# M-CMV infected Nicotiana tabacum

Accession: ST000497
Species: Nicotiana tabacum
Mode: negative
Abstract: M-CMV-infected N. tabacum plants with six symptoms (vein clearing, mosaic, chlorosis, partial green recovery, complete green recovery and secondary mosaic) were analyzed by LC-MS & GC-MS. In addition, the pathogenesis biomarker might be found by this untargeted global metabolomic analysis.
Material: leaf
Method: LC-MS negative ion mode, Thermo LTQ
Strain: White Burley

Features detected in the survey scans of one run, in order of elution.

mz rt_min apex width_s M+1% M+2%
426.7 2.98 8.6e2 3 - -
764.2 2.98 8.5e2 4 - -
379.3 2.98 7.2e2 4 - -
499.0 2.99 1.4e3 2 - -
317.3 2.99 7.3e2 3 - -
593.4 3.00 2.6e3 3 30 -
554.8 3.00 1.1e3 3 - -
250.2 3.01 4.2e3 3 - -
331.1 3.01 2.0e3 3 - -
373.1 3.01 1.2e3 3 - -
714.7 3.01 6.7e2 4 - -
481.3 3.02 1.2e3 4 - -
272.6 3.02 1.0e3 1 - -
210.0 3.02 9.2e2 7 - -
268.3 3.02 8.1e2 4 - -
411.3 3.02 7.5e2 6 - -
502.3 3.03 8.1e2 4 - -
716.4 3.03 2.0e3 3 57 22
341.0 3.03 1.6e3 2 33 -
264.9 3.03 9.1e2 3 - -
719.3 3.03 6.5e2 5 - -
375.1 3.04 3.7e3 2 20 14
397.1 3.04 1.2e3 3 - -
160.2 3.04 1.1e3 3 - -
299.1 3.04 1.0e3 2 - -
413.2 3.04 1.0e3 3 - -
252.1 3.04 9.8e2 6 - -
586.4 3.05 6.4e2 5 - -
250.8 3.06 3.5e3 6 - -
252.9 3.06 1.9e3 3 - -
357.2 3.06 1.5e3 5 - -
328.4 3.06 8.9e2 3 - -
317.0 3.06 7.8e2 3 - -
407.8 3.06 7.1e2 4 - -
316.0 3.06 6.4e2 1 - -
369.0 3.07 2.1e3 3 - -
220.3 3.07 1.1e3 8 - -
319.6 3.07 7.8e2 12 - -
404.3 3.07 6.9e2 11 - -
443.2 3.07 6.5e2 3 - -
673.3 3.07 6.3e2 4 - -
485.2 3.07 3.9e3 2 34 15
248.2 3.07 1.3e3 4 - -
324.4 3.07 1.3e3 2 - -
672.4 3.07 8.0e2 5 - -
371.1 3.07 7.7e2 2 - -
325.0 3.07 6.2e2 9 - -
615.2 3.08 2.1e3 3 39 -
686.4 3.08 2.0e3 4 65 28
670.2 3.08 1.7e3 3 66 -
684.3 3.08 1.6e3 3 51 -
355.0 3.08 6.9e2 3 - -
444.3 3.08 6.4e2 10 - -
760.0 3.08 6.2e2 3 - -
386.3 3.09 4.2e3 2 - -
716.3 3.09 2.0e3 2 - -
448.2 3.09 1.5e3 5 - -
314.6 3.09 8.9e2 3 - -
407.2 3.09 8.4e2 3 - -
259.1 3.09 7.2e2 4 - -
701.3 3.09 6.3e2 7 - -
249.2 3.10 3.7e3 2 - -
445.2 3.10 3.3e3 2 40 19
403.2 3.10 1.7e3 4 - -
415.0 3.10 1.5e3 4 - -
478.3 3.10 1.1e3 2 - -
724.3 3.10 1.1e3 3 62 -
266.9 3.10 1.0e3 11 - -
365.0 3.10 1.0e3 4 - -
350.7 3.10 1.0e3 3 - -
417.3 3.10 8.8e2 3 - -
491.4 3.10 7.3e2 3 - -
749.5 3.10 7.3e2 4 - -
273.0 3.10 7.3e2 7 - -
654.4 3.10 7.2e2 9 63 -
710.5 3.10 7.0e2 4 - -
224.0 3.10 6.7e2 10 - -
440.8 3.10 6.6e2 7 - -
746.8 3.10 6.3e2 6 - -
236.2 3.11 1.3e3 5 - -
474.3 3.11 9.6e2 2 42 -
258.6 3.11 8.4e2 10 - -
878.5 3.11 7.2e2 3 - -
272.3 3.11 7.1e2 6 - -
587.2 3.11 6.9e2 4 - -
645.1 3.11 1.2e3 3 - -
372.8 3.11 9.0e2 6 - -
366.3 3.11 7.0e2 9 - -
435.3 3.12 1.1e3 3 36 -
405.2 3.12 8.8e2 3 - -
400.8 3.12 7.4e2 3 - -
430.3 3.13 2.8e3 2 - -
479.3 3.13 2.6e3 2 36 -
160.2 3.13 1.5e3 5 - -
315.1 3.13 8.7e2 13 - -
214.2 3.14 2.7e3 3 - -
449.1 3.14 1.4e3 2 - -
261.1 3.14 8.9e2 5 - -
453.0 3.14 8.4e2 4 - -
552.8 3.14 7.9e2 2 - -
545.3 3.14 7.4e2 7 - -
571.1 3.14 6.8e2 4 - -
409.4 3.14 6.7e2 2 - -
265.1 3.14 6.7e2 7 - -
408.8 3.14 6.4e2 4 - -
206.9 3.15 2.3e3 11 - -
225.0 3.15 2.2e3 2 - -
567.0 3.15 1.4e3 2 31 -
450.3 3.15 1.0e3 8 - -
471.2 3.15 8.9e2 4 - -
523.3 3.15 8.0e2 2 - -
591.2 3.15 6.9e2 6 - -
555.0 3.15 6.7e2 2 - -
300.3 3.16 1.3e3 3 - -
458.4 3.16 6.5e2 1 - -
404.0 3.16 6.4e2 2 - -
316.0 3.16 1.0e3 5 - -
361.2 3.16 8.1e2 5 - -
754.1 3.17 3.3e3 2 31 -
327.3 3.17 2.7e3 3 - -
484.1 3.17 2.3e3 3 - -
280.1 3.17 2.3e3 4 - -
278.0 3.17 2.2e3 2 - -
289.8 3.17 1.8e3 2 - -
772.1 3.17 1.4e3 2 43 -
514.4 3.17 1.2e3 2 - -
780.9 3.17 1.1e3 2 - -
429.0 3.17 1.1e3 10 - -
421.9 3.17 8.1e2 3 - -
291.0 3.17 8.1e2 4 - -
586.4 3.17 6.9e2 3 - -
393.2 3.17 6.3e2 4 - -
507.0 3.18 5.2e3 2 26 -
328.0 3.18 5.1e3 3 26 15
325.9 3.18 4.5e3 3 - -
716.3 3.18 3.8e3 3 41 13
305.1 3.18 3.7e3 2 29 -
511.1 3.18 3.6e3 2 22 -
770.1 3.18 3.4e3 3 30 -
779.5 3.18 3.2e3 4 - -
752.1 3.18 3.0e3 2 - -
768.2 3.18 2.9e3 3 52 -
521.2 3.18 2.7e3 1 24 -
766.1 3.18 2.3e3 2 - -
998.8 3.18 2.1e3 2 36 -
996.7 3.18 1.5e3 1 39 -
307.0 3.18 1.5e3 3 - -
515.2 3.18 1.4e3 3 - -
756.1 3.18 1.4e3 2 - -
684.4 3.18 1.4e3 2 - -
279.2 3.18 1.2e3 2 - -
288.9 3.18 8.5e2 3 - -
335.1 3.18 6.4e2 3 - -
777.9 3.18 4.7e3 3 24 -
90.2 3.18 3.1e3 14 - -
288.0 3.18 1.7e3 3 - -
110.1 3.18 1.2e3 10 - -
915.0 3.18 1.1e3 2 - -
774.0 3.18 9.9e2 3 - -
301.3 3.18 9.8e2 4 - -
632.2 3.18 9.5e2 2 - -
313.8 3.18 9.4e2 4 - -
302.2 3.18 9.1e2 3 - -
912.7 3.18 7.9e2 3 - -
767.5 3.18 7.4e2 3 - -
672.3 3.18 6.4e2 5 - -
584.0 3.18 6.4e2 1 - -
780.0 3.19 2.0e3 4 - -
670.2 3.19 1.7e3 2 42 -
571.1 3.19 1.2e3 5 57 -
543.1 3.19 1.0e3 3 - -
723.4 3.19 9.8e2 2 - -
325.2 3.19 7.5e2 3 - -
424.1 3.19 7.0e2 4 - -
317.1 3.19 6.6e2 8 - -
226.0 3.20 1.6e3 3 - -
457.0 3.20 1.1e3 2 - -
724.2 3.20 7.7e2 4 - -
534.5 3.21 1.1e3 4 - -
312.7 3.21 8.6e2 2 - -
597.6 3.21 6.5e2 3 - -
447.2 3.22 6.4e2 3 - -
229.0 3.22 4.8e3 3 - -
399.0 3.22 1.5e3 2 - -
404.9 3.22 1.1e3 2 - -
206.2 3.22 1.1e3 14 - -
451.2 3.22 8.9e2 7 46 -
467.3 3.22 8.4e2 3 - -
444.2 3.23 2.4e3 3 40 -
423.3 3.23 7.1e2 2 - -
236.3 3.24 1.6e3 3 - -
694.3 3.24 9.7e2 2 - -
572.3 3.24 7.7e2 3 - -
629.1 3.24 7.5e2 7 - -
583.2 3.24 7.1e2 2 - -
356.7 3.24 7.0e2 5 - -
338.3 3.24 6.8e2 5 - -
349.0 3.24 6.8e2 8 - -
300.5 3.24 6.5e2 5 - -
783.4 3.24 6.4e2 3 - -
598.1 3.25 2.3e3 3 52 -
657.4 3.25 1.6e3 2 49 27
557.2 3.25 1.5e3 6 - -
693.3 3.25 1.2e3 4 - -
573.3 3.25 6.8e2 10 - -
266.2 3.25 6.6e2 4 - -
412.1 3.25 6.5e2 4 - -
413.2 3.26 3.7e3 2 18 -
296.1 3.26 1.0e3 5 - -
594.9 3.26 6.9e2 3 - -
596.7 3.27 2.8e3 2 - -
160.2 3.27 2.1e3 11 - -
684.3 3.27 1.2e3 5 - -
585.1 3.27 1.2e3 2 50 -
314.2 3.27 7.7e2 9 - -
111.1 3.27 2.9e3 9 - -
596.1 3.27 2.0e3 4 - -
670.2 3.27 1.6e3 3 61 -
372.9 3.27 1.3e3 5 - -
578.9 3.27 1.1e3 4 - -
730.4 3.27 1.1e3 4 - -
403.2 3.27 8.4e2 2 - -
377.4 3.27 6.7e2 3 - -
272.7 3.28 8.6e2 10 - -
442.7 3.28 8.0e2 2 - -
458.3 3.28 7.9e2 4 - -
642.7 3.28 6.6e2 8 - -
505.3 3.29 1.1e3 3 - -
434.4 3.29 1.0e3 3 44 -
482.5 3.29 9.1e2 3 - -
252.2 3.29 6.7e2 6 - -
258.7 3.30 1.4e3 14 - -
174.2 3.30 8.2e2 6 - -
514.6 3.30 8.1e2 6 - -
603.2 3.30 7.5e2 4 - -
228.7 3.31 2.8e3 6 - -
518.6 3.31 9.0e2 5 - -
513.3 3.31 8.6e2 3 - -
501.7 3.31 6.7e2 5 - -
506.4 3.31 6.7e2 9 - -
415.2 3.31 4.6e3 2 29 -
132.1 3.31 4.2e3 12 - -
519.1 3.31 1.5e3 2 - -
327.1 3.31 6.7e2 5 - -
424.3 3.31 6.5e2 4 - -
569.5 3.31 6.5e2 7 - -
429.1 3.32 2.8e3 2 30 -
417.3 3.32 1.7e3 2 - -
805.3 3.32 1.6e3 2 74 -
437.2 3.32 8.8e2 2 - -
681.2 3.32 8.4e2 4 - -
350.4 3.32 7.7e2 5 - -
470.2 3.33 3.6e3 2 33 -
421.2 3.33 1.1e3 4 - -
683.0 3.33 7.8e2 4 - -
323.1 3.33 7.1e2 7 - -
802.7 3.34 1.1e3 3 - -
325.1 3.34 7.4e2 9 - -
562.3 3.34 7.2e2 1 - -
312.4 3.34 6.6e2 14 - -
717.3 3.35 9.1e2 5 68 -
380.3 3.35 8.0e2 2 - -
344.6 3.35 7.7e2 3 - -
317.4 3.35 7.4e2 11 - -
821.3 3.36 4.1e3 2 34 -
476.4 3.36 1.1e3 5 - -
441.5 3.36 7.9e2 6 - -
540.4 3.36 7.1e2 9 - -
465.2 3.36 6.6e2 7 - -
215.0 3.36 1.9e3 2 - -
604.7 3.36 1.2e3 4 56 -
373.2 3.36 9.8e2 3 - -
442.4 3.36 6.5e2 4 - -
520.9 3.37 4.9e3 3 31 -
209.0 3.37 1.1e3 13 - -
688.7 3.37 7.0e2 8 - -
258.9 3.37 6.9e2 5 - -
627.0 3.37 6.7e2 2 - -
500.4 3.37 6.5e2 3 - -
668.3 3.37 6.2e2 13 - -
286.2 3.37 6.2e2 6 - -
331.2 3.37 6.2e2 6 - -
481.2 3.37 6.2e2 5 - -
417.3 3.38 5.4e3 2 28 24
249.1 3.38 2.6e3 3 - -
208.1 3.38 1.5e3 16 - -
507.4 3.38 1.1e3 3 - -
314.9 3.38 1.0e3 18 - -
582.5 3.38 9.6e2 2 - -
265.1 3.38 8.4e2 3 - -
263.1 3.38 8.3e2 7 - -
390.6 3.38 7.2e2 11 - -
356.1 3.39 6.5e2 3 - -
309.2 3.39 6.4e2 7 - -
431.2 3.40 4.7e3 2 32 -
439.1 3.40 1.1e3 3 - -
285.2 3.40 8.7e2 6 - -
392.3 3.40 7.5e2 4 - -
385.4 3.40 7.0e2 3 - -
293.1 3.40 6.6e2 9 - -
644.0 3.40 6.4e2 5 - -
222.8 3.40 3.6e3 32 - -
685.2 3.40 1.5e3 3 53 27
273.0 3.40 8.2e2 4 - -
388.7 3.40 7.9e2 4 - -
736.9 3.40 6.9e2 5 - -
447.3 3.40 6.7e2 12 - -
442.6 3.40 6.3e2 5 - -
409.0 3.40 6.3e2 5 - -
156.2 3.41 1.0e3 10 - -
311.2 3.41 7.4e2 5 - -
576.9 3.41 6.9e2 9 - -
463.3 3.41 6.7e2 8 - -
684.3 3.41 6.4e2 8 - -
439.4 3.42 1.2e3 3 - -
313.0 3.42 1.2e3 6 - -
615.5 3.42 9.2e2 5 - -
280.4 3.43 8.2e2 2 - -
405.1 3.43 6.4e2 3 - -
254.2 3.44 1.6e3 10 - -
220.2 3.44 1.5e3 4 - -
433.1 3.44 8.1e2 3 - -
282.2 3.44 7.5e2 2 - -
366.8 3.44 7.5e2 9 - -
488.2 3.44 7.2e2 6 - -
345.2 3.44 7.1e2 9 - -
444.5 3.44 7.0e2 7 - -
272.6 3.44 1.3e3 4 - -
531.2 3.44 9.9e2 3 45 -
568.8 3.44 7.4e2 4 - -
673.2 3.44 7.1e2 3 - -
319.7 3.44 6.4e2 23 - -
243.0 3.45 4.6e3 3 - -
245.0 3.45 4.4e3 2 - -
487.4 3.45 7.7e2 5 - -
618.9 3.45 7.4e2 2 - -
479.3 3.45 7.3e2 3 - -
555.1 3.45 6.5e2 3 - -
837.3 3.46 2.3e3 3 54 21
343.3 3.47 3.3e3 4 33 -
454.1 3.47 3.1e3 2 - -
220.9 3.47 2.1e3 3 - -
476.9 3.47 1.4e3 2 - -
814.3 3.47 1.4e3 2 55 -
452.5 3.47 9.9e2 4 - -
410.5 3.47 8.7e2 4 - -
523.4 3.47 8.1e2 3 - -
490.9 3.47 7.5e2 9 - -
737.5 3.47 6.5e2 5 - -
421.5 3.47 6.3e2 5 - -
388.3 3.48 6.9e2 5 - -
775.5 3.48 6.6e2 2 - -
419.3 3.49 3.8e3 2 - -
501.9 3.49 9.3e2 3 - -
387.3 3.49 8.3e2 4 - -
582.3 3.49 7.3e2 5 - -
561.5 3.49 6.5e2 5 - -
707.1 3.49 6.4e2 4 - -
142.1 3.49 5.7e3 2 - -
417.3 3.49 1.5e3 4 - -
640.2 3.49 8.0e2 4 - -
356.3 3.49 7.5e2 4 - -
581.2 3.49 6.5e2 4 - -
445.5 3.49 6.3e2 8 - -
439.0 3.49 6.2e2 4 - -
355.0 3.50 3.1e3 2 - -
516.4 3.50 1.8e3 3 - -
579.1 3.50 1.5e3 2 - -
525.1 3.50 1.2e3 3 53 29
560.8 3.50 1.1e3 1 - -
363.0 3.50 9.4e2 6 - -
514.4 3.50 8.7e2 6 - -
515.6 3.50 7.6e2 2 - -
246.0 3.50 7.2e2 6 - -
541.3 3.50 6.7e2 3 - -
550.3 3.50 6.4e2 4 - -
517.3 3.51 3.9e3 2 46 -
578.0 3.51 1.0e3 5 - -
280.8 3.51 1.0e3 2 - -
275.0 3.51 7.3e2 38 - -
293.0 3.51 6.8e2 9 - -
308.8 3.51 6.6e2 5 - -
601.1 3.52 4.3e3 1 40 -
307.1 3.52 1.6e3 3 - -
178.1 3.52 1.2e3 5 - -
317.9 3.52 1.1e3 3 - -
344.2 3.52 9.0e2 3 - -
388.6 3.52 8.0e2 6 - -
395.0 3.52 7.2e2 5 - -
551.3 3.52 6.4e2 11 - -
549.3 3.53 2.0e3 4 - -
602.9 3.53 1.3e3 2 - -
625.1 3.53 1.1e3 2 - -
326.3 3.53 7.4e2 2 - -
368.1 3.53 7.3e2 9 - -
571.5 3.53 6.4e2 8 - -
111.1 3.53 2.8e3 16 - -
647.1 3.53 2.2e3 2 29 -
505.3 3.53 1.4e3 3 - -
217.1 3.53 1.3e3 3 - -
